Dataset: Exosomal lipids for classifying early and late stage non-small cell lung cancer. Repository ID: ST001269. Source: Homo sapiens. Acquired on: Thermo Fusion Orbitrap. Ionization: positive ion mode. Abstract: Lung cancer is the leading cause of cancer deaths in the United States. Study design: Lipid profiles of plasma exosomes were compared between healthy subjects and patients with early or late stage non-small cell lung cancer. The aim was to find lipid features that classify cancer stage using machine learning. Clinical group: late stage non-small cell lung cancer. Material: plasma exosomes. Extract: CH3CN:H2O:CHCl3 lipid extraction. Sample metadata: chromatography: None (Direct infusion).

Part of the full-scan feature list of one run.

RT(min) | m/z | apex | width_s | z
2.33 | 445.120 | 3.8e5 | 231 | 1
2.33 | 173.449 | 3.4e5 | 124 | -
2.33 | 372.101 | 3.0e5 | 231 | -
2.33 | 558.349 | 2.7e5 | 140 | -
2.33 | 373.098 | 2.2e5 | 226 | -
2.33 | 578.338 | 1.5e5 | 86 | -
2.33 | 362.926 | 1.4e5 | 102 | -
2.33 | 506.317 | 1.4e5 | 43 | -
2.33 | 421.259 | 1.2e5 | 54 | -
2.33 | 670.468 | 1.0e5 | 48 | -
2.42 | 399.246 | 1.8e5 | 59 | -
2.42 | 744.510 | 1.3e5 | 86 | -
2.42 | 651.435 | 1.3e5 | 108 | -
2.51 | 783.573 | 7.8e5 | 231 | -
2.51 | 734.453 | 1.5e5 | 70 | -
2.51 | 492.377 | 1.4e5 | 118 | -
2.51 | 906.760 | 1.2e5 | 43 | -
2.51 | 332.207 | 1.1e5 | 27 | -
2.51 | 546.312 | 1.1e5 | 59 | -
2.60 | 902.817 | 4.7e5 | 75 | -
2.60 | 442.290 | 3.9e5 | 231 | -
2.60 | 812.616 | 3.6e5 | 145 | -
2.60 | 266.173 | 2.5e5 | 221 | -
2.60 | 553.390 | 2.4e5 | 226 | -
2.60 | 646.401 | 2.1e5 | 199 | -
2.60 | 1194.818 | 1.6e5 | 118 | -
2.60 | 794.606 | 1.5e5 | 194 | -
2.60 | 418.265 | 1.5e5 | 97 | -
2.60 | 904.832 | 1.5e5 | 32 | -
2.60 | 293.209 | 1.5e5 | 134 | -
2.60 | 576.323 | 1.4e5 | 70 | -
2.60 | 460.275 | 1.4e5 | 108 | -
2.60 | 434.287 | 1.3e5 | 86 | -
2.60 | 745.643 | 1.2e5 | 81 | -
2.69 | 408.308 | 1.7e6 | 231 | -
2.69 | 282.204 | 3.6e5 | 231 | -
2.69 | 806.570 | 3.2e5 | 231 | -
2.69 | 274.274 | 1.4e5 | 102 | -
2.69 | 697.441 | 1.4e5 | 54 | -
2.69 | 583.377 | 1.3e5 | 43 | -
2.69 | 522.355 | 1.2e5 | 43 | -
2.69 | 207.174 | 1.2e5 | 22 | -
2.78 | 503.325 | 4.6e5 | 54 | -
2.78 | 250.178 | 3.0e5 | 231 | -
2.78 | 739.650 | 2.0e5 | 221 | -
2.78 | 963.906 | 1.4e5 | 118 | -
2.78 | 488.301 | 1.2e5 | 48 | -
2.78 | 413.266 | 1.2e5 | 54 | -
2.87 | 723.661 | 1.5e5 | 161 | -
2.87 | 280.097 | 1.5e5 | 210 | -
2.87 | 985.882 | 1.3e5 | 48 | -
2.87 | 540.535 | 1.3e5 | 75 | -
2.96 | 753.613 | 7.6e6 | 231 | 1
2.96 | 761.588 | 1.2e6 | 231 | -
2.96 | 437.193 | 5.8e5 | 231 | -
2.96 | 776.599 | 3.2e5 | 231 | -
2.96 | 704.578 | 2.5e5 | 226 | -
2.96 | 732.554 | 2.5e5 | 231 | -
2.96 | 357.215 | 1.4e5 | 118 | -
3.05 | 643.416 | 2.0e5 | 231 | -
3.05 | 567.364 | 1.2e5 | 113 | -
3.05 | 461.257 | 1.2e5 | 27 | -
3.05 | 835.757 | 1.2e5 | 43 | -
3.14 | 786.601 | 2.5e6 | 75 | -
3.14 | 784.585 | 1.3e6 | 226 | 1
3.14 | 907.772 | 1.6e5 | 145 | -
3.14 | 393.755 | 1.4e5 | 54 | -
3.14 | 735.573 | 1.2e5 | 178 | -
3.23 | 718.646 | 4.9e5 | 226 | -
3.23 | 409.312 | 4.0e5 | 226 | -
3.23 | 813.684 | 3.3e5 | 231 | -
3.23 | 601.397 | 1.7e5 | 172 | -
3.23 | 427.251 | 1.5e5 | 65 | -
3.23 | 654.515 | 1.3e5 | 32 | -
3.23 | 666.434 | 1.3e5 | 86 | -
3.23 | 504.280 | 1.2e5 | 65 | -
3.32 | 850.786 | 4.7e5 | 113 | -
3.32 | 849.774 | 3.7e5 | 231 | -
3.32 | 355.368 | 2.9e5 | 231 | -
3.32 | 370.355 | 2.2e5 | 231 | -
3.32 | 453.188 | 1.6e5 | 188 | -
3.32 | 220.146 | 1.6e5 | 48 | -
3.32 | 258.206 | 1.2e5 | 59 | -
3.32 | 441.332 | 1.2e5 | 70 | -
3.32 | 1195.821 | 1.2e5 | 27 | -
3.41 | 760.585 | 2.5e6 | 231 | -
3.41 | 782.570 | 1.5e6 | 231 | -
3.41 | 703.575 | 5.5e5 | 231 | -
3.41 | 530.403 | 4.4e5 | 231 | -
3.41 | 496.340 | 3.9e5 | 231 | -
3.41 | 173.449 | 3.2e5 | 97 | -
3.41 | 243.183 | 3.2e5 | 231 | -
3.41 | 498.804 | 2.9e5 | 226 | -
3.41 | 391.230 | 1.6e5 | 231 | -
3.41 | 653.422 | 1.6e5 | 43 | -
3.41 | 821.742 | 1.4e5 | 194 | -
3.41 | 246.206 | 1.4e5 | 81 | -
3.41 | 640.603 | 1.2e5 | 38 | -
3.41 | 824.770 | 1.1e5 | 22 | -
3.50 | 758.569 | 5.2e6 | 231 | -
3.50 | 787.604 | 1.2e6 | 231 | -
3.50 | 520.340 | 2.3e5 | 231 | -
3.50 | 482.324 | 1.6e5 | 194 | -
3.50 | 524.371 | 1.5e5 | 59 | -
3.50 | 756.554 | 1.5e5 | 204 | -
3.50 | 687.631 | 1.4e5 | 97 | -
3.50 | 684.203 | 1.4e5 | 54 | -
3.50 | 433.331 | 1.3e5 | 108 | -
3.50 | 411.475 | 1.1e5 | 43 | -
3.59 | 300.199 | 7.6e5 | 231 | -
3.59 | 226.180 | 4.3e5 | 231 | -
3.59 | 738.647 | 4.2e5 | 231 | -
3.59 | 503.325 | 4.1e5 | 59 | -
3.59 | 882.760 | 2.2e5 | 221 | -
3.59 | 834.754 | 1.9e5 | 221 | -
3.59 | 278.186 | 1.7e5 | 188 | -
3.59 | 814.688 | 1.7e5 | 194 | -
3.68 | 316.256 | 4.4e5 | 231 | -
3.68 | 652.418 | 3.5e5 | 221 | -
3.68 | 438.197 | 1.8e5 | 204 | -
3.68 | 485.388 | 1.6e5 | 226 | -
3.68 | 768.590 | 1.5e5 | 161 | -
3.68 | 512.504 | 1.4e5 | 86 | -
3.68 | 446.254 | 1.3e5 | 54 | -
3.68 | 528.393 | 1.1e5 | 38 | -
3.77 | 564.429 | 2.4e5 | 231 | -
3.77 | 703.654 | 2.2e5 | 226 | -
3.77 | 381.297 | 2.0e5 | 215 | -
3.86 | 371.101 | 1.1e6 | 231 | -
3.86 | 810.601 | 9.7e5 | 231 | -
3.86 | 430.914 | 2.1e5 | 188 | 3
3.86 | 498.901 | 1.9e5 | 161 | -
3.86 | 198.185 | 1.4e5 | 194 | -
3.95 | 355.070 | 3.7e5 | 231 | -
3.95 | 609.325 | 3.1e5 | 226 | -
3.95 | 279.159 | 2.9e5 | 231 | -
3.95 | 566.889 | 2.8e5 | 172 | -
3.95 | 502.316 | 2.7e5 | 231 | -
3.95 | 300.700 | 2.4e5 | 231 | -
3.95 | 388.128 | 2.2e5 | 237 | -
3.95 | 463.146 | 2.0e5 | 221 | -
3.95 | 312.326 | 1.8e5 | 204 | -
3.95 | 673.590 | 1.2e5 | 48 | -
4.04 | 862.684 | 4.3e5 | 167 | -
4.04 | 665.461 | 3.7e5 | 231 | -
4.04 | 820.739 | 2.5e5 | 231 | -
4.04 | 823.758 | 1.5e5 | 204 | -
4.04 | 290.296 | 1.3e5 | 108 | -
4.04 | 355.220 | 1.3e5 | 38 | -
4.13 | 226.951 | 6.1e5 | 226 | -
4.13 | 788.616 | 4.0e5 | 231 | -
4.13 | 669.637 | 2.9e5 | 231 | -
4.13 | 616.463 | 2.4e5 | 231 | -
4.13 | 569.461 | 2.2e5 | 221 | -
4.13 | 905.757 | 2.1e5 | 210 | -
4.22 | 811.604 | 5.3e5 | 231 | -
4.22 | 671.574 | 4.1e5 | 231 | 1
4.22 | 881.757 | 3.4e5 | 226 | -
4.22 | 562.343 | 3.2e5 | 161 | -
4.22 | 537.535 | 2.7e5 | 231 | -
4.22 | 474.233 | 2.7e5 | 231 | -
4.22 | 328.205 | 2.5e5 | 145 | -
4.22 | 646.364 | 2.0e5 | 65 | -
4.22 | 478.313 | 1.8e5 | 140 | -
4.22 | 904.832 | 1.8e5 | 113 | -
4.31 | 244.263 | 1.8e7 | 188 | -
4.31 | 599.390 | 2.9e6 | 231 | 1
4.31 | 432.238 | 1.4e6 | 231 | 1
4.31 | 287.277 | 9.9e5 | 248 | -
4.31 | 713.422 | 7.1e5 | 231 | 1
4.31 | 345.231 | 6.3e5 | 210 | -
4.31 | 900.801 | 6.2e5 | 231 | 1
4.31 | 736.433 | 5.5e5 | 70 | 1
4.31 | 850.786 | 5.5e5 | 59 | -
4.31 | 872.770 | 5.4e5 | 231 | -
4.31 | 384.772 | 4.9e5 | 231 | 2
4.31 | 440.358 | 4.5e5 | 231 | -
4.31 | 242.248 | 3.0e5 | 215 | -
4.31 | 459.280 | 2.8e5 | 167 | -
4.31 | 534.312 | 2.4e5 | 199 | -
4.31 | 602.338 | 2.4e5 | 172 | -
4.31 | 217.084 | 2.1e5 | 140 | -
4.31 | 506.317 | 2.0e5 | 65 | -
4.31 | 890.715 | 2.0e5 | 172 | -
4.31 | 610.184 | 1.8e5 | 226 | -
4.31 | 546.312 | 1.8e5 | 54 | -
4.31 | 467.244 | 1.8e5 | 199 | -
4.31 | 853.726 | 1.8e5 | 204 | -
4.31 | 229.199 | 1.7e5 | 231 | -
4.31 | 490.322 | 1.7e5 | 48 | -
4.31 | 299.162 | 1.7e5 | 161 | -
4.31 | 1194.817 | 1.7e5 | 54 | -
4.31 | 191.143 | 1.5e5 | 129 | -
4.40 | 520.333 | 5.4e6 | 177 | 1
4.40 | 564.359 | 3.4e6 | 172 | 1
4.40 | 316.321 | 3.2e6 | 231 | -
4.40 | 516.302 | 2.0e6 | 177 | 1
4.40 | 764.574 | 1.7e6 | 231 | 1
4.40 | 472.275 | 1.6e6 | 177 | 1
4.40 | 529.399 | 1.5e6 | 231 | -
